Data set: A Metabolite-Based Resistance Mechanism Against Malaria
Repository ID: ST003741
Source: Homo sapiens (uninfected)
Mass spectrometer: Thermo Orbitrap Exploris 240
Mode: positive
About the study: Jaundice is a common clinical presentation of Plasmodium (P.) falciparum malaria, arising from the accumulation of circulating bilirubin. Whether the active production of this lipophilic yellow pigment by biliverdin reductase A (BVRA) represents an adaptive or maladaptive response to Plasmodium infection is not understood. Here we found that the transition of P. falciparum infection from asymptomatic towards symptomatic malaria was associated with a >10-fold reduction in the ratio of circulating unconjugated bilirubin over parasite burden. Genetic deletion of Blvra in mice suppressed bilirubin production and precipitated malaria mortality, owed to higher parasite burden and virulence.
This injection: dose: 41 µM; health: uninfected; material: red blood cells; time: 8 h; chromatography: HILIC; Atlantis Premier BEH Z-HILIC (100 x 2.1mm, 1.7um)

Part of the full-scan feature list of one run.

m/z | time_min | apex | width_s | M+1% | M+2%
895.8791 | 16.78 | 5.2e4 | 9 | - | -
844.7750 | 16.80 | 1.7e5 | 21 | 64 | -
758.2990 | 16.80 | 1.4e5 | 12 | - | -
797.8946 | 16.80 | 1.4e5 | 11 | - | -
758.6509 | 16.80 | 1.2e5 | 15 | - | -
291.9759 | 16.80 | 1.1e5 | 17 | - | -
797.6820 | 16.80 | 9.8e4 | 14 | - | -
780.0638 | 16.80 | 9.7e4 | 14 | - | -
895.7576 | 16.80 | 9.2e4 | 10 | - | -
889.2353 | 16.80 | 7.7e4 | 13 | - | -
845.6076 | 16.80 | 7.1e4 | 6 | 147 | -
846.1638 | 16.81 | 1.4e5 | 14 | - | -
842.8875 | 16.81 | 1.2e5 | 20 | - | -
891.8213 | 16.81 | 1.2e5 | 20 | - | -
799.4219 | 16.83 | 4.2e5 | 38 | 52 | -
892.3509 | 16.83 | 1.5e5 | 22 | - | -
760.5492 | 16.83 | 1.3e5 | 12 | - | -
841.7223 | 16.83 | 1.2e5 | 11 | - | -
841.8327 | 16.83 | 1.1e5 | 8 | - | -
721.3825 | 16.83 | 1.0e5 | 13 | - | -
723.4304 | 16.83 | 9.6e4 | 18 | - | -
893.6455 | 16.83 | 8.4e4 | 9 | - | -
842.9400 | 16.83 | 8.1e4 | 6 | - | -
795.9990 | 16.83 | 7.9e4 | 13 | - | -
891.1761 | 16.83 | 7.4e4 | 7 | - | -
848.4383 | 16.83 | 7.2e4 | 6 | - | -
894.5280 | 16.83 | 6.7e4 | 7 | - | -
892.8797 | 16.83 | 5.3e4 | 8 | - | -
895.6446 | 16.83 | 5.0e4 | 8 | - | -
800.4731 | 16.85 | 1.2e5 | 7 | - | -
796.7357 | 16.85 | 7.1e4 | 7 | - | -
759.8003 | 16.85 | 6.7e4 | 11 | - | -
194.1171 | 16.86 | 3.2e5 | 36 | - | -
839.2184 | 16.86 | 9.6e4 | 6 | - | -
850.5543 | 16.86 | 5.7e4 | 12 | - | -
885.5739 | 16.86 | 5.3e4 | 7 | - | -
838.2220 | 16.86 | 5.1e4 | 9 | - | -
802.1010 | 16.88 | 1.0e5 | 7 | - | -
801.2606 | 16.88 | 7.6e4 | 9 | - | -
798.8435 | 16.88 | 5.9e4 | 14 | - | -
832.4858 | 16.88 | 5.7e4 | 7 | - | -
799.0531 | 16.89 | 2.2e5 | 10 | - | -
894.4678 | 16.89 | 1.3e5 | 35 | - | -
840.5531 | 16.89 | 1.1e5 | 13 | - | -
759.9997 | 16.89 | 8.9e4 | 7 | - | -
896.4662 | 16.89 | 8.8e4 | 12 | - | -
840.6101 | 16.89 | 8.3e4 | 8 | - | -
846.8302 | 16.89 | 8.2e4 | 12 | - | -
895.5248 | 16.89 | 6.5e4 | 7 | - | -
848.3285 | 16.89 | 5.7e4 | 8 | - | -
852.6640 | 16.89 | 4.7e4 | 7 | - | -
797.4725 | 16.91 | 1.1e5 | 6 | - | -
893.7606 | 16.91 | 9.1e4 | 17 | - | -
802.3649 | 16.91 | 7.5e4 | 17 | - | -
761.3980 | 16.91 | 5.7e4 | 10 | - | -
843.7225 | 16.92 | 3.3e5 | 34 | - | -
797.3693 | 16.92 | 3.1e5 | 8 | - | -
843.1114 | 16.92 | 1.1e5 | 6 | - | -
794.7352 | 16.92 | 1.1e5 | 6 | - | -
892.5277 | 16.92 | 9.4e4 | 33 | - | -
794.6820 | 16.92 | 5.5e4 | 7 | - | -
897.0514 | 16.92 | 5.4e4 | 8 | - | -
129.1020 | 16.92 | 5.0e4 | 62 | - | -
143.1540 | 16.92 | 4.3e4 | 19 | - | -
843.0005 | 16.94 | 1.3e5 | 7 | - | -
796.7893 | 16.94 | 1.1e5 | 33 | - | -
844.2748 | 16.94 | 9.4e4 | 10 | - | -
832.3420 | 16.94 | 8.4e4 | 27 | - | -
800.2609 | 16.94 | 8.4e4 | 29 | - | -
845.7187 | 16.94 | 7.6e4 | 16 | - | -
891.5278 | 16.94 | 6.8e4 | 11 | - | -
758.7996 | 16.94 | 5.6e4 | 5 | - | -
891.9383 | 16.94 | 5.4e4 | 6 | - | -
896.7570 | 16.94 | 5.2e4 | 7 | - | -
428.0359 | 16.94 | 4.2e4 | 40 | - | -
896.3678 | 16.95 | 8.2e4 | 10 | - | -
760.2993 | 16.95 | 7.2e4 | 4 | - | -
894.1142 | 16.95 | 7.2e4 | 12 | - | -
896.5818 | 16.95 | 6.8e4 | 6 | - | -
797.5799 | 16.95 | 6.7e4 | 6 | - | -
840.4430 | 16.97 | 1.1e5 | 30 | - | -
846.8862 | 16.97 | 1.1e5 | 11 | - | -
714.8920 | 16.97 | 1.1e5 | 25 | - | -
847.1059 | 16.97 | 8.1e4 | 11 | - | -
850.3897 | 16.97 | 7.2e4 | 7 | - | -
891.6463 | 16.97 | 6.9e4 | 15 | - | -
800.7869 | 16.97 | 6.1e4 | 9 | - | -
838.7756 | 16.97 | 6.1e4 | 10 | - | -
847.0510 | 16.97 | 5.9e4 | 8 | - | -
849.1063 | 16.97 | 5.1e4 | 7 | - | -
112.0947 | 16.97 | 4.4e4 | 9 | - | -
799.3165 | 16.98 | 4.6e5 | 34 | - | -
757.1503 | 16.98 | 2.4e5 | 8 | - | -
779.8817 | 16.98 | 2.1e5 | 30 | - | -
840.3323 | 16.98 | 1.3e5 | 8 | - | -
796.1569 | 16.98 | 1.2e5 | 6 | - | -
799.9971 | 16.98 | 8.4e4 | 6 | - | -
758.7505 | 16.98 | 8.2e4 | 19 | - | -
798.9999 | 16.98 | 8.0e4 | 13 | - | -
847.1601 | 16.98 | 7.2e4 | 7 | - | -
846.9959 | 16.98 | 7.1e4 | 23 | - | -
858.0681 | 16.98 | 6.6e4 | 6 | - | -
894.6435 | 16.98 | 6.4e4 | 6 | - | -
893.8205 | 16.98 | 5.9e4 | 5 | - | -
891.2931 | 16.98 | 4.8e4 | 16 | - | -
898.2894 | 16.98 | 4.7e4 | 13 | - | -
892.4676 | 17.00 | 1.0e5 | 3 | - | -
841.7777 | 17.00 | 8.9e4 | 21 | - | -
844.4964 | 17.00 | 8.9e4 | 17 | - | -
893.7048 | 17.00 | 8.5e4 | 6 | - | -
759.7511 | 17.00 | 6.7e4 | 23 | - | -
114.0547 | 17.00 | 4.7e4 | 39 | - | -
887.4063 | 17.00 | 4.4e4 | 6 | - | -
896.6992 | 17.00 | 4.4e4 | 7 | - | -
844.3303 | 17.02 | 1.3e5 | 7 | - | -
800.1019 | 17.02 | 1.1e5 | 26 | - | -
894.0548 | 17.02 | 8.6e4 | 24 | - | -
758.5998 | 17.02 | 8.0e4 | 33 | - | -
800.4720 | 17.02 | 7.6e4 | 11 | 66 | -
846.9400 | 17.02 | 7.3e4 | 35 | 93 | -
842.1651 | 17.02 | 6.8e4 | 14 | - | -
721.4765 | 17.02 | 6.0e4 | 6 | - | -
759.6016 | 17.03 | 3.0e5 | 10 | - | -
757.4010 | 17.03 | 2.1e5 | 15 | 28 | -
759.7018 | 17.03 | 1.3e5 | 15 | - | -
796.3150 | 17.03 | 1.1e5 | 9 | - | -
796.7357 | 17.03 | 1.1e5 | 5 | - | -
762.1964 | 17.03 | 9.9e4 | 7 | - | -
802.2595 | 17.03 | 9.7e4 | 22 | - | -
800.0502 | 17.03 | 9.6e4 | 11 | - | -
799.9457 | 17.03 | 9.5e4 | 11 | - | -
846.0602 | 17.03 | 8.5e4 | 29 | - | -
130.0860 | 17.03 | 6.0e4 | 73 | - | -
802.5232 | 17.03 | 5.5e4 | 20 | - | -
158.9610 | 17.03 | 4.8e4 | 19 | - | -
162.9670 | 17.03 | 4.6e4 | 18 | - | -
143.9586 | 17.03 | 4.3e4 | 33 | - | -
843.6670 | 17.05 | 3.8e5 | 29 | - | -
194.1171 | 17.05 | 3.3e5 | 14 | - | -
779.4259 | 17.05 | 3.1e5 | 37 | - | -
797.3167 | 17.05 | 2.8e5 | 33 | - | -
723.3353 | 17.05 | 1.3e5 | 31 | - | -
757.5514 | 17.05 | 9.4e4 | 20 | - | -
723.4784 | 17.05 | 8.9e4 | 19 | - | -
714.4742 | 17.05 | 8.3e4 | 23 | - | -
758.4496 | 17.05 | 7.7e4 | 8 | - | -
843.2769 | 17.05 | 7.5e4 | 26 | - | -
798.8930 | 17.05 | 7.0e4 | 11 | - | -
890.2317 | 17.05 | 4.4e4 | 5 | - | -
840.4976 | 17.06 | 1.3e5 | 12 | - | -
798.5792 | 17.06 | 1.3e5 | 7 | - | -
721.3341 | 17.06 | 9.7e4 | 18 | - | -
894.2304 | 17.06 | 9.2e4 | 9 | - | -
795.9463 | 17.06 | 6.5e4 | 6 | - | -
892.5866 | 17.06 | 6.4e4 | 13 | - | -
840.6644 | 17.06 | 6.2e4 | 18 | - | -
882.5754 | 17.06 | 5.8e4 | 7 | - | -
896.4043 | 17.06 | 5.5e4 | 7 | - | -
894.5241 | 17.06 | 4.8e4 | 6 | - | -
796.9477 | 17.08 | 4.3e5 | 33 | - | -
843.5557 | 17.08 | 3.4e5 | 20 | - | -
799.5272 | 17.08 | 2.7e5 | 13 | - | -
757.5013 | 17.08 | 1.6e5 | 39 | - | -
842.3325 | 17.08 | 1.4e5 | 10 | - | -
890.4106 | 17.08 | 1.1e5 | 38 | - | -
893.9952 | 17.08 | 7.4e4 | 37 | - | -
891.4683 | 17.08 | 7.0e4 | 13 | - | -
896.0562 | 17.08 | 4.5e4 | 11 | - | -
841.6665 | 17.09 | 2.5e5 | 9 | - | -
723.2398 | 17.09 | 1.9e5 | 7 | - | -
796.8422 | 17.09 | 1.8e5 | 15 | - | -
893.4707 | 17.09 | 1.5e5 | 13 | - | -
844.6061 | 17.09 | 1.3e5 | 4 | 78 | -
759.1508 | 17.09 | 1.2e5 | 8 | - | -
151.0962 | 17.09 | 1.2e5 | 348 | - | -
805.6867 | 17.09 | 9.4e4 | 3 | - | -
799.8405 | 17.09 | 9.1e4 | 22 | - | -
896.7573 | 17.09 | 7.9e4 | 12 | - | -
894.5852 | 17.09 | 7.6e4 | 12 | - | -
756.3985 | 17.09 | 7.1e4 | 12 | - | -
797.0003 | 17.11 | 4.9e5 | 33 | - | -
721.1909 | 17.11 | 1.5e5 | 7 | - | -
891.2348 | 17.11 | 1.2e5 | 11 | - | -
843.0555 | 17.11 | 8.5e4 | 24 | 211 | -
840.2765 | 17.11 | 8.2e4 | 15 | 69 | -
892.8814 | 17.11 | 7.6e4 | 7 | - | -
721.2866 | 17.11 | 7.5e4 | 18 | - | -
846.7192 | 17.11 | 7.1e4 | 15 | - | -
850.4449 | 17.11 | 6.7e4 | 9 | - | -
839.5527 | 17.11 | 6.2e4 | 16 | 92 | -
838.3853 | 17.11 | 5.8e4 | 7 | - | -
890.4698 | 17.12 | 2.3e5 | 10 | - | -
846.7744 | 17.12 | 1.2e5 | 8 | - | -
799.8926 | 17.12 | 8.2e4 | 12 | - | -
892.6462 | 17.12 | 7.7e4 | 9 | - | -
769.0572 | 17.12 | 5.8e4 | 7 | - | -
761.3986 | 17.12 | 5.7e4 | 8 | - | -
839.2776 | 17.12 | 5.6e4 | 15 | - | -
893.8214 | 17.12 | 5.4e4 | 7 | - | -
757.2505 | 17.14 | 3.1e5 | 5 | - | -
